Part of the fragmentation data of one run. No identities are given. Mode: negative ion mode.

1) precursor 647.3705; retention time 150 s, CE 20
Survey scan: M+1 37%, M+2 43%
Mz = [149.059,289.216,317.205,370.233,426.356,460.336,468.340,469.334,550.325,582.413]
ab = [91,63,77,77,63,60,83,57,74,100]

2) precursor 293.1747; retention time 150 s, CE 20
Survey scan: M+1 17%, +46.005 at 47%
Mz = [178.066,221.139]
ab = [100,63]

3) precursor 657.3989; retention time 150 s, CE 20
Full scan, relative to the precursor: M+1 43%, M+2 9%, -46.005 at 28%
Mz = [134.036,318.206,351.110,352.047,641.367,642.449]
ab = [58,70,61,60,84,100]

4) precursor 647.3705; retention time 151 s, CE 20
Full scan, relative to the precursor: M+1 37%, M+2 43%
Mz = [162.035,426.318,468.326,468.361,469.340,470.303,581.364,603.393,606.407]
ab = [37,22,33,33,35,37,100,51,44]

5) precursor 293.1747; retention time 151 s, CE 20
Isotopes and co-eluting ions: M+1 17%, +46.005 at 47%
Mz = [100.080,120.934,177.053,219.847]
ab = [67,100,76,73]

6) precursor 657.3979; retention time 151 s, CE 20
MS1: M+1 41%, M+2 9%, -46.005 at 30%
Mz = [170.013,258.085,277.212,347.086,347.212,553.212]
ab = [88,76,76,100,79,61]

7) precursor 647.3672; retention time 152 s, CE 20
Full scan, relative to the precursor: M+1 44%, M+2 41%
Mz = [372.757,428.338,501.190,503.162]
ab = [41,90,100,95]

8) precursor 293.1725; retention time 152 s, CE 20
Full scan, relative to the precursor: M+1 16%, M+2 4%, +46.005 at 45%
Mz = [100.078,108.022,135.038,160.062,177.060,178.060,178.172,179.062]
ab = [59,100,47,49,24,63,27,25]

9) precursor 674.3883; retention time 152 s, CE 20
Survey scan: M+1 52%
Mz = [152.048,152.457,210.920]
ab = [100,27,36]

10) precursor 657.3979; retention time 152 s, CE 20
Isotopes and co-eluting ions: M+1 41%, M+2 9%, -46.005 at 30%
Mz = [160.895,278.193,317.216,586.456]
ab = [100,15,12,9]

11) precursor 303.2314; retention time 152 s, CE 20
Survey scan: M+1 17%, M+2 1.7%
Mz = [178.846,223.096]
ab = [100,56]

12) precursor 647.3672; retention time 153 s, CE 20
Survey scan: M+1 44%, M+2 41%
Mz = [396.256,407.372,455.122]
ab = [62,100,67]

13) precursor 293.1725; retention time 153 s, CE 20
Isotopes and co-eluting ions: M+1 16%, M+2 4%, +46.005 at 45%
Mz = [139.116]
ab = [100]

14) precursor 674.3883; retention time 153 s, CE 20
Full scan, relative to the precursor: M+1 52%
Mz = [497.329,549.220,578.860]
ab = [42,100,56]

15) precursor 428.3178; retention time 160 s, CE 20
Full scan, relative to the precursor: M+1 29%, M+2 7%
Mz = [146.100,177.060,180.848,249.236,282.215,291.233,293.229,294.216,336.261,339.287]
ab = [34,86,61,26,68,92,100,43,28,32]

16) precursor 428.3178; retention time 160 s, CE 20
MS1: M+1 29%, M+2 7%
Mz = [176.050,282.220,283.248,291.240,293.083,328.265,428.319]
ab = [16,91,37,29,15,13,100]

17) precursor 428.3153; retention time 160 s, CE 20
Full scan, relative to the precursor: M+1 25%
Mz = [208.093,244.064,282.206,283.229,291.225,292.275,322.233,338.289,368.291,428.314]
ab = [13,43,32,17,59,31,15,23,15,100]

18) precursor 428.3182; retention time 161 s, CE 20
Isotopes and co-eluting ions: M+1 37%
Mz = [135.052,282.234,284.233,285.236,291.226,301.222,324.273,327.224]
ab = [19,70,30,20,100,37,22,20]

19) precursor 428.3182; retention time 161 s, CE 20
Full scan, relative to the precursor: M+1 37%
Mz = [135.038,282.219,283.216,291.231,322.254]
ab = [16,100,49,18,18]

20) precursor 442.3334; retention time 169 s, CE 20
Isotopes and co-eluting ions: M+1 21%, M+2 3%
Mz = [269.207,282.223,283.229,295.820,328.261,338.290,350.274,391.280,442.327]
ab = [12,100,62,14,24,34,32,19,62]

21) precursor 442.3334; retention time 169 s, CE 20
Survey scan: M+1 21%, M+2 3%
Mz = [134.067,265.186,282.212,282.230,322.252,369.421]
ab = [31,62,69,100,49,33]

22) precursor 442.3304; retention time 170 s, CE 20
Mz = [122.033,134.084,148.115,199.089,229.038,282.250,283.223,320.287,335.259,442.336]
ab = [13,14,12,26,16,12,11,10,11,100]

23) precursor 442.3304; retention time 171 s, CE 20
Mz = [114.966,145.089,282.212,298.216,343.188,352.310,442.336]
ab = [12,23,12,12,11,12,100]

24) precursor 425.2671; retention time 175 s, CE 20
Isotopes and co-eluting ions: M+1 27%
Mz = [134.040,148.053,149.060,160.019,175.039,176.051,231.074,275.198,282.224,410.226]
ab = [57,29,100,93,40,33,52,32,22,35]

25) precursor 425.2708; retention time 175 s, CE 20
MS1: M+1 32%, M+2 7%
Mz = [134.039,135.035,149.057,149.065,150.064,160.022,176.046,177.057,243.274,275.196]
ab = [83,34,100,30,89,29,20,26,24,45]

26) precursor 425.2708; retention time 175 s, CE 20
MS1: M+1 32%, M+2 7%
Mz = [134.036,149.058,159.975,160.009,160.021,175.039,176.045,235.213,299.145,425.273]
ab = [100,62,21,92,25,56,25,22,16,42]

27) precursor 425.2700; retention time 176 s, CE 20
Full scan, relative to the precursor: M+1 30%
Mz = [134.036,134.043,149.061,162.032,163.085,175.040,176.048,233.186,275.201,291.241]
ab = [48,26,100,7,8,6,6,38,27,6]

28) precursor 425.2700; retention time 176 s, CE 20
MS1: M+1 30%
Mz = [118.057,134.039,135.033,135.042,149.058,150.056,160.010,175.044,176.041,412.259]
ab = [5,45,7,15,30,6,26,100,13,8]

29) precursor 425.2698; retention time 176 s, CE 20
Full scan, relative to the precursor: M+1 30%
Mz = [134.032,134.042,135.035,135.041,149.058,149.094,161.011,175.036,191.190,275.202]
ab = [29,11,8,17,100,5,7,9,8,27]

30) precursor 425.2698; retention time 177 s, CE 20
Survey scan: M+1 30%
Mz = [134.035,135.042,149.059,150.065,160.020,161.015,260.122,353.163,353.187,410.236]
ab = [100,15,85,12,46,18,17,14,18,33]

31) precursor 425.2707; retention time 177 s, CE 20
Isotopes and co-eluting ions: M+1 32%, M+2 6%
Mz = [122.038,134.038,138.061,149.059,150.062,160.020,275.178,275.203,276.207,351.918]
ab = [6,74,6,100,16,12,5,39,6,5]

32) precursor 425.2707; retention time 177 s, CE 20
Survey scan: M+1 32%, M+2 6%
Mz = [140.142,148.059,149.060,150.057,160.008,175.031,234.188,274.848,425.272]
ab = [13,15,35,15,11,13,8,16,100]

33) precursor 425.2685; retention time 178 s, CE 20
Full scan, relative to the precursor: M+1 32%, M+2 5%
Mz = [134.026,134.039,135.047,149.060,160.020,175.043,176.044,275.184,275.204,330.757]
ab = [16,90,55,100,7,8,8,6,18,12]

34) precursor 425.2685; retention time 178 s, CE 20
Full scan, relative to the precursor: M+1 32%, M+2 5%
Mz = [134.037,147.936,148.049,149.068,160.018,173.062,175.037,175.052,191.059,381.122]
ab = [100,64,19,83,40,25,36,41,17,21]

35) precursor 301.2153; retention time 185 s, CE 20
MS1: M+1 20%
Mz = [110.031,110.042,144.181,147.087,176.843,189.024,230.174,243.163,255.219,301.218]
ab = [65,99,42,47,32,32,50,27,43,100]

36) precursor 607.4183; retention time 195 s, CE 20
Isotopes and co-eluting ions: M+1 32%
Mz = [101.022,176.846,178.834,262.909,271.714,395.078,548.859,549.160]
ab = [45,64,100,62,48,79,79,43]

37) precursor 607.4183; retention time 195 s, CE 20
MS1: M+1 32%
Mz = [173.047,283.760]
ab = [100,66]

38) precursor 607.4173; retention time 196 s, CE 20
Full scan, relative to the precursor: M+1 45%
Mz = [137.019,183.020,382.221,473.783]
ab = [25,100,29,44]

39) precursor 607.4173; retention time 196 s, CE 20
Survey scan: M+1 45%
Mz = [176.841,206.120,210.862,487.163]
ab = [77,45,49,100]

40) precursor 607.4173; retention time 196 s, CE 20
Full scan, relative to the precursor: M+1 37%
Mz = [139.008,178.824,353.244,470.937]
ab = [11,100,10,17]

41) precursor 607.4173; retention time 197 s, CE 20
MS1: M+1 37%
Mz = [163.039,183.906,605.475]
ab = [91,78,100]

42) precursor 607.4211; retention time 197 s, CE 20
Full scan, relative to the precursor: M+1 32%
Mz = [122.877,130.077,158.976,162.934,227.894,245.056,253.081,442.362,605.483]
ab = [61,50,52,41,100,41,45,52,41]

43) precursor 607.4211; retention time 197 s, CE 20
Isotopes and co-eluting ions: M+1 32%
Mz = [260.913,326.255,350.255,351.230]
ab = [40,100,54,46]

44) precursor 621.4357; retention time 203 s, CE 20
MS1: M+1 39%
Mz = [255.231,621.431]
ab = [100,100]

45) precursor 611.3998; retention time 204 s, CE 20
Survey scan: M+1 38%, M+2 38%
Mz = [178.839,526.577]
ab = [90,100]

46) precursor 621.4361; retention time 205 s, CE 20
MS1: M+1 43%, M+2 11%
Mz = [101.032]
ab = [100]

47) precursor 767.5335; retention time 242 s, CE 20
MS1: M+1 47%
Mz = [113.021,224.069,255.231,279.232,280.235,281.220,281.244,505.305,505.328,767.544]
ab = [2,3,12,100,23,2,2,3,2,33]

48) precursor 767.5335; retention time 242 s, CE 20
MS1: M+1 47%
Mz = [113.021,255.231,256.237,277.218,279.233,280.235,281.241,487.291,505.301,767.535]
ab = [3,10,2,2,100,27,4,1,4,40]

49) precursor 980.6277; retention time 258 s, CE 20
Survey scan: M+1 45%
Mz = [155.184,251.793,318.291,980.617]
ab = [33,14,15,100]

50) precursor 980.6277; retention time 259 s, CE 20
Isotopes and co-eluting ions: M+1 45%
Mz = [298.220,980.629]
ab = [7,100]

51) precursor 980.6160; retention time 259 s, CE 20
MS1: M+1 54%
Mz = [105.099,136.855,208.008,255.237,279.312,397.119,625.856,964.441,980.618]
ab = [12,17,11,10,32,8,12,7,100]

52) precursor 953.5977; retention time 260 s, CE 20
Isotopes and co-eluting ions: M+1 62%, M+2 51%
Mz = [255.230,255.247,379.120,397.138,635.343,661.368,723.657,917.627,918.587,953.607]
ab = [12,6,4,10,2,3,3,4,2,100]

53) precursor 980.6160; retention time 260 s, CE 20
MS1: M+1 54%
Mz = [218.075,636.370]
ab = [100,85]

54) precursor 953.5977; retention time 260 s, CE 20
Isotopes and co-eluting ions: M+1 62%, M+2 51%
Mz = [101.025,255.283,281.238,397.144,415.134,416.152,417.123,635.364,930.787,953.604]
ab = [3,7,6,11,3,4,4,9,14,100]

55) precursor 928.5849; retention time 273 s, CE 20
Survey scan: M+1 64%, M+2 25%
Mz = [100.928,156.977,158.977,159.977,479.146,821.493]
ab = [35,8,100,19,10,4]

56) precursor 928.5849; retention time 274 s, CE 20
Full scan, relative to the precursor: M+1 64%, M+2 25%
Mz = [100.934,102.930,102.976,116.921,158.974,159.972,161.895,858.456]
ab = [27,5,5,9,100,19,11,4]

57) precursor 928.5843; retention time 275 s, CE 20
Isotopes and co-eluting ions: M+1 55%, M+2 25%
Mz = [100.933,102.936,156.978,158.974,159.978,205.882,794.993,857.505]
ab = [6,14,7,100,38,9,22,8]

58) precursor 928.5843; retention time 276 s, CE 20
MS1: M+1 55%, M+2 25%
Mz = [100.932,158.974]
ab = [20,100]

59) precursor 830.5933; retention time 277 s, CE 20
Mz = [279.232,280.236,281.249,283.261,284.263,508.326,758.042,770.573,771.517,771.577]
ab = [100,8,25,25,6,4,8,43,4,20]

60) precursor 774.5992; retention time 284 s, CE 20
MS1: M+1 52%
Mz = [110.985,134.932,226.262,253.222,280.232,283.263,284.272,320.071,404.183,774.603]
ab = [61,2,2,1,5,2,1,1,2,100]

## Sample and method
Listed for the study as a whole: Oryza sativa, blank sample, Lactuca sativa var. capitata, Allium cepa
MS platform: Waters Xevo G2 Q-Tof
Run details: organism: Zingiber officinale; tissue: rhizome
Project: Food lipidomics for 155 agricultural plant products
